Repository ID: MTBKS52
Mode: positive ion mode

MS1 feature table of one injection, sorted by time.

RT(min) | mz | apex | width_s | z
9.12 | 260.019 | 1.2e1 | 5 | -
9.12 | 488.260 | 4.3e1 | 4 | -
9.12 | 222.053 | 1.6e1 | 5 | -
9.12 | 370.169 | 1.1e1 | 5 | -
9.12 | 193.089 | 1.0e1 | 3 | -
9.13 | 156.982 | 1.9e1 | 4 | -
9.13 | 106.069 | 1.7e1 | 4 | -
9.14 | 129.055 | 2.0e1 | 5 | -
9.14 | 119.047 | 1.0e1 | 5 | -
9.15 | 142.959 | 1.1e1 | 5 | -
9.16 | 182.983 | 4.2e1 | 9 | -
9.16 | 137.989 | 1.0e1 | 5 | -
9.17 | 288.285 | 3.5e1 | 7 | -
9.17 | 128.952 | 6.0e1 | 17 | -
9.17 | 241.882 | 2.8e1 | 3 | -
9.17 | 165.992 | 1.3e1 | 3 | -
9.17 | 100.008 | 1.0e1 | 4 | -
9.19 | 186.962 | 5.2e1 | 4 | -
9.20 | 101.070 | 1.2e1 | 6 | -
9.22 | 337.280 | 1.3e1 | 3 | -
9.23 | 201.009 | 2.5e1 | 7 | -
9.24 | 113.016 | 1.3e1 | 13 | -
9.25 | 184.984 | 2.6e1 | 9 | -
9.26 | 112.964 | 1.9e1 | 5 | -
9.27 | 143.961 | 2.4e1 | 4 | -
9.28 | 130.966 | 5.9e1 | 21 | -
9.28 | 111.519 | 2.4e1 | 10 | -
9.28 | 112.516 | 1.3e1 | 20 | -
9.30 | 114.966 | 1.1e1 | 8 | -
9.32 | 128.948 | 6.1e1 | 5 | -
9.32 | 112.521 | 1.2e1 | 5 | -
9.33 | 241.887 | 3.2e1 | 6 | -
9.33 | 171.997 | 1.6e1 | 7 | -
9.33 | 113.012 | 1.3e1 | 7 | -
9.34 | 111.985 | 3.4e1 | 13 | -
9.34 | 241.885 | 3.3e1 | 5 | -
9.34 | 214.251 | 1.3e1 | 4 | -
9.34 | 169.974 | 1.6e1 | 7 | -
9.35 | 185.985 | 1.4e1 | 6 | -
9.36 | 117.963 | 1.2e1 | 3 | -
9.38 | 114.968 | 1.2e1 | 3 | -
9.41 | 142.962 | 1.6e1 | 5 | -
9.42 | 241.880 | 2.7e1 | 10 | -
9.43 | 102.091 | 1.9e1 | 18 | -
9.43 | 169.979 | 1.8e1 | 5 | -
9.44 | 165.982 | 1.1e1 | 4 | -
9.45 | 243.884 | 1.0e1 | 5 | -
9.45 | 182.980 | 3.8e1 | 5 | -
9.46 | 139.988 | 3.9e1 | 26 | -
9.49 | 241.887 | 3.4e1 | 4 | -
9.50 | 111.979 | 2.3e1 | 5 | -
9.50 | 130.968 | 5.4e1 | 3 | -
9.50 | 100.009 | 1.0e1 | 18 | -
9.53 | 154.993 | 3.9e1 | 5 | -
9.55 | 117.960 | 1.8e1 | 3 | -
9.56 | 140.954 | 1.0e1 | 9 | -
9.57 | 139.987 | 3.5e1 | 6 | -
9.58 | 184.983 | 3.0e1 | 11 | -
9.58 | 243.884 | 1.0e1 | 3 | -
9.61 | 154.998 | 4.1e1 | 5 | -
9.61 | 143.957 | 2.7e1 | 10 | -
9.61 | 142.957 | 1.3e1 | 6 | -
9.61 | 100.508 | 3.5e1 | 51 | -
9.61 | 145.929 | 1.4e1 | 11 | -
9.61 | 259.889 | 1.2e1 | 3 | -
9.62 | 201.009 | 2.4e1 | 6 | -
9.62 | 185.981 | 1.2e1 | 4 | -
9.63 | 112.516 | 1.7e1 | 10 | -
9.65 | 157.999 | 1.8e1 | 2 | -
9.65 | 114.971 | 1.1e1 | 16 | -
9.67 | 194.112 | 2.5e1 | 4 | -
9.67 | 113.015 | 1.5e1 | 4 | -
9.67 | 258.888 | 1.4e1 | 4 | -
9.70 | 143.957 | 2.7e1 | 4 | -
9.71 | 102.089 | 1.7e1 | 8 | -
9.72 | 153.984 | 1.0e1 | 3 | -
9.72 | 171.991 | 1.2e1 | 8 | -
9.74 | 171.994 | 1.8e1 | 3 | -
9.75 | 139.988 | 3.7e1 | 7 | -
9.75 | 100.015 | 1.1e1 | 5 | -
9.78 | 182.981 | 4.8e1 | 22 | -
9.78 | 154.996 | 3.2e1 | 8 | -
9.79 | 143.957 | 2.5e1 | 3 | -
9.79 | 258.888 | 2.1e1 | 8 | -
9.79 | 159.971 | 1.5e1 | 6 | -
9.80 | 115.965 | 3.6e1 | 24 | 1
9.81 | 142.961 | 1.2e1 | 7 | -
9.81 | 149.960 | 1.0e1 | 5 | -
9.82 | 139.983 | 4.4e1 | 4 | -
9.83 | 140.993 | 1.8e1 | 11 | -
9.84 | 110.017 | 4.9e1 | 58 | -
9.85 | 111.515 | 2.4e1 | 5 | -
9.86 | 137.985 | 1.5e1 | 5 | -
9.87 | 169.976 | 2.0e1 | 5 | -
9.87 | 112.960 | 1.9e1 | 8 | -
9.87 | 171.995 | 1.4e1 | 6 | -
9.88 | 182.984 | 3.6e1 | 4 | -
9.88 | 241.886 | 3.4e1 | 8 | -
9.89 | 154.993 | 4.7e1 | 10 | -
9.89 | 242.887 | 1.3e1 | 7 | -
9.90 | 145.930 | 1.3e1 | 5 | -
9.91 | 159.965 | 1.6e1 | 14 | -
9.91 | 171.990 | 1.6e1 | 16 | -
9.92 | 142.956 | 1.1e1 | 5 | -
9.93 | 143.960 | 2.6e1 | 8 | -
9.94 | 165.986 | 1.8e1 | 7 | -
9.95 | 113.013 | 1.3e1 | 10 | -
9.99 | 158.001 | 1.6e1 | 4 | -
10.00 | 111.979 | 2.5e1 | 3 | -
10.00 | 139.987 | 4.4e1 | 8 | -
10.00 | 112.959 | 1.8e1 | 3 | -
10.01 | 186.962 | 5.2e1 | 6 | -
10.01 | 241.880 | 3.6e1 | 4 | 1
10.01 | 184.987 | 2.7e1 | 4 | -
10.01 | 201.004 | 2.5e1 | 16 | -
10.01 | 171.994 | 1.4e1 | 7 | -
10.03 | 185.984 | 1.8e1 | 5 | -
10.06 | 114.972 | 1.3e1 | 13 | -
10.07 | 154.994 | 3.5e1 | 7 | -
10.07 | 460.267 | 2.2e1 | 5 | -
10.07 | 125.968 | 1.3e1 | 5 | -
10.08 | 165.988 | 1.4e1 | 3 | -
10.09 | 416.206 | 1.9e1 | 3 | -
10.10 | 415.212 | 5.6e1 | 7 | -
10.10 | 144.982 | 1.0e1 | 8 | -
10.11 | 157.999 | 1.2e1 | 9 | -
10.11 | 318.302 | 2.9e1 | 6 | -
10.12 | 139.986 | 4.2e1 | 9 | -
10.12 | 112.956 | 2.1e1 | 3 | -
10.12 | 156.988 | 1.2e1 | 3 | -
10.15 | 293.214 | 1.3e1 | 5 | -
10.16 | 185.977 | 1.0e1 | 3 | -
10.16 | 186.958 | 5.3e1 | 12 | -
10.17 | 337.234 | 4.2e1 | 7 | -
10.17 | 111.522 | 3.2e1 | 5 | -
10.17 | 184.987 | 2.3e1 | 6 | -
10.18 | 135.113 | 2.9e1 | 5 | -
10.18 | 191.180 | 1.9e1 | 9 | -
10.19 | 143.957 | 2.7e1 | 7 | -
10.20 | 159.967 | 1.5e1 | 3 | -
10.20 | 100.011 | 1.3e1 | 8 | -
10.20 | 111.117 | 1.0e1 | 7 | -
10.21 | 241.885 | 3.7e1 | 26 | -
10.22 | 169.979 | 2.1e1 | 7 | -
10.22 | 112.964 | 2.0e1 | 7 | -
10.22 | 165.990 | 1.4e1 | 5 | -
10.23 | 117.959 | 1.4e1 | 13 | -
10.26 | 128.951 | 5.8e1 | 26 | -
10.26 | 135.119 | 2.3e1 | 4 | -
10.27 | 130.965 | 4.9e1 | 6 | 1
10.27 | 346.298 | 5.9e1 | 11 | -
10.28 | 360.312 | 3.3e1 | 5 | -
10.28 | 297.244 | 2.7e1 | 5 | -
10.28 | 112.958 | 1.9e1 | 5 | -
10.29 | 135.114 | 3.0e1 | 3 | -
10.30 | 143.958 | 2.1e1 | 4 | -
10.30 | 113.016 | 1.6e1 | 13 | -
10.30 | 735.273 | 1.2e1 | 7 | -
10.32 | 569.240 | 4.4e1 | 6 | -
10.32 | 706.821 | 3.0e1 | 4 | -
10.32 | 730.772 | 2.0e1 | 6 | -
10.32 | 731.765 | 1.7e1 | 5 | -
10.32 | 813.186 | 1.5e1 | 6 | -
10.32 | 741.275 | 1.4e1 | 5 | -
10.32 | 1044.513 | 1.1e1 | 3 | -
10.32 | 515.316 | 3.8e1 | 7 | -
10.32 | 381.257 | 1.2e1 | 3 | -
10.33 | 704.818 | 3.6e1 | 5 | -
10.33 | 285.118 | 2.0e1 | 5 | -
10.33 | 728.280 | 1.9e1 | 6 | -
10.34 | 704.327 | 4.6e1 | 4 | -
10.34 | 111.519 | 2.9e1 | 63 | -
10.34 | 336.261 | 1.9e1 | 5 | -
10.34 | 309.208 | 1.7e1 | 3 | -
10.34 | 1043.499 | 1.3e1 | 3 | -
10.38 | 154.996 | 3.5e1 | 9 | -
10.38 | 140.994 | 2.3e1 | 6 | -
10.39 | 390.317 | 2.3e1 | 3 | -
10.40 | 117.963 | 1.4e1 | 9 | -
10.41 | 171.994 | 1.1e1 | 5 | -
10.42 | 111.981 | 2.8e1 | 10 | -
10.43 | 477.282 | 5.0e1 | 3 | -
10.43 | 100.508 | 4.1e1 | 53 | -
10.43 | 113.015 | 1.9e1 | 16 | -
10.43 | 102.093 | 1.6e1 | 10 | -
10.44 | 184.988 | 3.0e1 | 7 | -
10.45 | 165.988 | 1.3e1 | 6 | -
10.46 | 201.010 | 2.2e1 | 11 | -
10.47 | 617.232 | 1.6e1 | 3 | -
10.48 | 143.958 | 3.3e1 | 8 | -
10.48 | 335.252 | 3.0e1 | 6 | -
10.49 | 516.306 | 1.0e1 | 6 | -
10.49 | 242.892 | 1.3e1 | 3 | -
10.50 | 492.271 | 3.7e1 | 4 | -
10.50 | 452.243 | 1.5e1 | 6 | -
10.51 | 241.887 | 3.9e1 | 7 | -
10.51 | 243.888 | 1.9e1 | 6 | -
10.52 | 182.978 | 4.4e1 | 12 | -
10.52 | 521.262 | 3.0e1 | 3 | -
10.52 | 102.090 | 1.9e1 | 6 | -
10.52 | 112.961 | 1.7e1 | 5 | -
10.53 | 154.993 | 3.6e1 | 6 | -
10.53 | 169.978 | 1.7e1 | 9 | -
10.53 | 240.098 | 1.1e1 | 2 | -
10.54 | 100.011 | 1.0e1 | 12 | -
10.58 | 368.646 | 2.4e1 | 6 | -
10.59 | 659.359 | 4.1e1 | 4 | -
10.59 | 286.126 | 2.6e1 | 3 | -
10.59 | 516.315 | 1.9e1 | 5 | -
10.60 | 696.380 | 2.1e1 | 7 | -
10.60 | 726.281 | 1.2e1 | 4 | -
10.60 | 368.141 | 5.3e1 | 8 | -
10.60 | 262.221 | 3.0e1 | 7 | -
10.60 | 309.206 | 1.8e1 | 6 | -
10.60 | 111.983 | 1.7e1 | 5 | -
10.61 | 293.213 | 1.5e1 | 5 | -
10.62 | 733.291 | 4.2e1 | 3 | -
10.62 | 571.241 | 2.7e1 | 3 | -
10.62 | 728.284 | 2.2e1 | 4 | -
10.62 | 568.226 | 1.4e1 | 7 | -
10.63 | 154.989 | 3.8e1 | 5 | -
10.63 | 165.984 | 1.7e1 | 4 | -
10.63 | 735.276 | 1.1e1 | 2 | -
10.63 | 1043.992 | 1.1e1 | 6 | -
10.63 | 729.265 | 1.1e1 | 5 | -
10.65 | 159.962 | 1.3e1 | 5 | -
10.65 | 577.274 | 1.8e1 | 4 | -
10.65 | 229.134 | 1.0e1 | 6 | -
10.66 | 143.961 | 3.4e1 | 9 | -
10.68 | 186.962 | 4.9e1 | 5 | -
10.70 | 184.981 | 3.6e1 | 5 | -
10.70 | 143.956 | 2.6e1 | 4 | -
10.70 | 243.886 | 1.5e1 | 3 | -
10.71 | 127.966 | 1.0e1 | 3 | -
10.72 | 112.517 | 2.0e1 | 15 | -
10.73 | 275.201 | 2.5e1 | 3 | -
10.74 | 112.958 | 1.9e1 | 18 | -
10.74 | 145.954 | 1.8e1 | 5 | -
10.75 | 128.952 | 5.4e1 | 19 | -
10.75 | 492.267 | 2.5e1 | 5 | -
10.75 | 243.890 | 1.6e1 | 3 | -
10.75 | 617.238 | 1.0e1 | 4 | -
10.76 | 111.983 | 1.9e1 | 3 | -
10.76 | 156.971 | 1.4e1 | 4 | -
10.76 | 286.615 | 1.4e1 | 5 | -
10.77 | 184.985 | 3.8e1 | 10 | -
10.78 | 241.884 | 4.2e1 | 16 | -
10.79 | 201.003 | 2.7e1 | 9 | -
10.82 | 115.965 | 3.3e1 | 30 | -
10.82 | 102.089 | 1.4e1 | 5 | -
10.82 | 111.516 | 3.0e1 | 3 | -
10.83 | 130.966 | 5.2e1 | 31 | -
10.83 | 113.016 | 2.2e1 | 7 | -
10.85 | 520.268 | 3.9e1 | 5 | -
10.85 | 156.990 | 2.0e1 | 4 | -
10.86 | 111.520 | 3.3e1 | 7 | -
10.86 | 242.881 | 1.4e1 | 4 | -
10.87 | 100.507 | 4.8e1 | 7 | -
10.87 | 113.012 | 1.9e1 | 8 | -
10.87 | 169.974 | 1.5e1 | 6 | -
10.88 | 182.984 | 4.4e1 | 5 | -
10.89 | 112.515 | 2.3e1 | 12 | -
10.89 | 282.911 | 1.3e1 | 6 | -
10.90 | 182.978 | 4.3e1 | 5 | -
10.90 | 102.093 | 1.5e1 | 8 | -
10.90 | 185.980 | 1.1e1 | 4 | -
10.91 | 140.993 | 2.6e1 | 9 | -
10.92 | 143.958 | 4.2e1 | 10 | -
10.92 | 159.963 | 1.6e1 | 4 | -
10.93 | 139.986 | 5.3e1 | 44 | -
10.93 | 113.014 | 2.0e1 | 4 | -
10.93 | 243.888 | 1.5e1 | 3 | -
10.93 | 154.989 | 3.5e1 | 4 | -
10.94 | 330.141 | 2.0e1 | 4 | -
10.95 | 100.509 | 3.8e1 | 11 | -
10.96 | 156.993 | 1.0e1 | 3 | -
10.97 | 142.988 | 1.1e1 | 4 | -
10.98 | 577.281 | 2.8e1 | 4 | -
10.98 | 100.014 | 1.3e1 | 4 | -
11.00 | 351.150 | 4.0e1 | 5 | -
11.00 | 184.984 | 3.7e1 | 5 | -
11.00 | 201.007 | 2.2e1 | 15 | -
11.00 | 187.576 | 1.1e1 | 5 | -
11.01 | 111.982 | 2.1e1 | 18 | -
11.01 | 595.266 | 1.8e1 | 4 | -
11.01 | 102.095 | 1.3e1 | 7 | -
11.04 | 128.950 | 4.3e1 | 3 | -
11.05 | 128.954 | 3.7e1 | 7 | -
11.05 | 112.520 | 1.5e1 | 4 | -
11.05 | 185.987 | 1.3e1 | 4 | -
11.05 | 171.991 | 1.2e1 | 2 | -
11.06 | 145.959 | 1.8e1 | 5 | -
11.06 | 112.963 | 1.2e1 | 9 | -
11.07 | 100.506 | 4.2e1 | 7 | -
11.09 | 100.012 | 1.1e1 | 13 | -
11.09 | 241.885 | 4.2e1 | 15 | -
11.11 | 561.167 | 2.0e1 | 4 | -
11.12 | 110.017 | 5.5e1 | 86 | -
11.12 | 506.264 | 1.9e1 | 4 | -
11.12 | 355.293 | 1.4e1 | 6 | -
11.13 | 469.234 | 3.1e1 | 3 | -
11.14 | 487.246 | 5.4e1 | 7 | -
11.14 | 102.088 | 1.1e1 | 6 | -
11.15 | 487.237 | 5.5e1 | 6 | -
11.15 | 527.237 | 2.3e1 | 7 | -
11.16 | 561.173 | 2.3e1 | 5 | -
11.17 | 186.961 | 4.6e1 | 14 | -
11.17 | 488.253 | 1.4e1 | 4 | -
11.17 | 142.957 | 1.1e1 | 3 | -
11.18 | 130.967 | 4.0e1 | 17 | -
11.18 | 184.986 | 3.8e1 | 8 | -
11.18 | 559.171 | 2.9e1 | 8 | -
11.19 | 143.959 | 3.6e1 | 12 | -
11.19 | 112.517 | 2.3e1 | 8 | -
11.20 | 158.000 | 1.2e1 | 2 | -
11.21 | 139.989 | 5.4e1 | 14 | -
11.21 | 337.274 | 3.9e1 | 6 | -
11.21 | 112.963 | 1.0e1 | 4 | -
11.22 | 303.886 | 1.2e1 | 3 | -
11.25 | 165.984 | 2.6e1 | 5 | -
11.26 | 144.985 | 1.1e1 | 7 | -
11.27 | 287.622 | 1.8e1 | 6 | -
11.27 | 117.958 | 1.7e1 | 12 | -
11.28 | 111.520 | 4.1e1 | 31 | -
11.28 | 112.515 | 2.0e1 | 3 | -
11.29 | 182.979 | 4.0e1 | 6 | -
11.29 | 452.244 | 3.1e1 | 6 | -
11.29 | 561.266 | 2.4e1 | 4 | -
11.29 | 581.278 | 2.0e1 | 4 | -
11.29 | 287.630 | 2.0e1 | 5 | 2
11.29 | 288.626 | 1.6e1 | 8 | -
11.30 | 241.884 | 4.3e1 | 11 | -
11.30 | 636.204 | 2.2e1 | 7 | -
11.30 | 601.266 | 2.0e1 | 6 | -
11.31 | 113.014 | 2.2e1 | 32 | -
11.32 | 632.194 | 4.6e1 | 8 | -
11.32 | 261.217 | 2.5e1 | 4 | -
11.32 | 125.967 | 1.1e1 | 9 | -
11.33 | 633.193 | 5.6e1 | 7 | 1
11.33 | 111.981 | 2.1e1 | 5 | -
11.33 | 562.274 | 1.4e1 | 6 | -
11.33 | 243.215 | 1.3e1 | 3 | -
11.34 | 633.206 | 5.6e1 | 4 | -
11.34 | 637.193 | 3.0e1 | 5 | -
11.36 | 140.995 | 3.0e1 | 8 | -
11.36 | 569.238 | 1.8e1 | 4 | -
11.36 | 138.980 | 1.1e1 | 4 | -
11.37 | 102.088 | 1.4e1 | 3 | -
11.38 | 497.311 | 3.9e1 | 4 | -
11.39 | 184.984 | 3.7e1 | 3 | -
11.39 | 532.348 | 2.5e1 | 3 | -
11.39 | 165.986 | 1.6e1 | 9 | -
11.41 | 523.288 | 5.6e1 | 5 | 1
11.41 | 112.962 | 1.6e1 | 5 | -
11.41 | 156.986 | 1.5e1 | 8 | -
11.42 | 128.952 | 4.8e1 | 17 | -
11.42 | 243.884 | 2.7e1 | 7 | -
11.42 | 201.009 | 2.1e1 | 6 | -
11.43 | 139.988 | 5.4e1 | 16 | -
11.44 | 482.319 | 1.9e1 | 3 | -
11.45 | 130.968 | 3.7e1 | 14 | -
11.45 | 505.244 | 2.5e1 | 4 | -
11.45 | 169.973 | 1.6e1 | 5 | -
11.45 | 500.275 | 1.3e1 | 4 | -
11.45 | 102.091 | 1.1e1 | 5 | -
11.46 | 241.881 | 3.4e1 | 7 | -
11.46 | 112.516 | 2.2e1 | 16 | -
11.47 | 157.998 | 1.3e1 | 4 | -
11.48 | 142.963 | 1.0e1 | 5 | -
11.48 | 488.251 | 5.1e1 | 5 | -
11.48 | 559.180 | 2.6e1 | 6 | -
11.48 | 102.094 | 1.4e1 | 6 | -
11.49 | 488.243 | 5.4e1 | 7 | -
11.49 | 229.040 | 2.5e1 | 4 | -
11.49 | 527.240 | 2.1e1 | 4 | -
11.49 | 560.176 | 1.9e1 | 7 | -
11.50 | 241.886 | 3.6e1 | 3 | -
11.50 | 529.246 | 1.4e1 | 7 | -
11.50 | 140.959 | 1.1e1 | 5 | -
11.51 | 115.964 | 3.6e1 | 45 | -
11.51 | 561.173 | 3.1e1 | 7 | -
11.51 | 281.085 | 1.3e1 | 4 | -
11.51 | 156.967 | 1.1e1 | 4 | -
11.52 | 128.953 | 3.2e1 | 8 | -
11.52 | 505.253 | 2.8e1 | 5 | -
11.52 | 140.993 | 2.5e1 | 5 | -
11.52 | 111.982 | 1.5e1 | 3 | -
11.52 | 137.964 | 1.1e1 | 6 | -
11.53 | 467.121 | 2.0e1 | 6 | -
11.53 | 100.011 | 1.4e1 | 5 | -
11.53 | 130.965 | 3.1e1 | 11 | -
11.53 | 300.981 | 1.5e1 | 4 | -
11.54 | 336.257 | 4.4e1 | 7 | -
11.54 | 184.985 | 4.0e1 | 7 | -
11.55 | 560.374 | 1.2e1 | 6 | -
11.55 | 169.978 | 1.0e1 | 3 | -
11.56 | 538.296 | 2.7e1 | 4 | -
11.56 | 287.629 | 2.3e1 | 5 | -
11.56 | 288.629 | 1.7e1 | 9 | -
11.56 | 102.086 | 1.0e1 | 4 | -
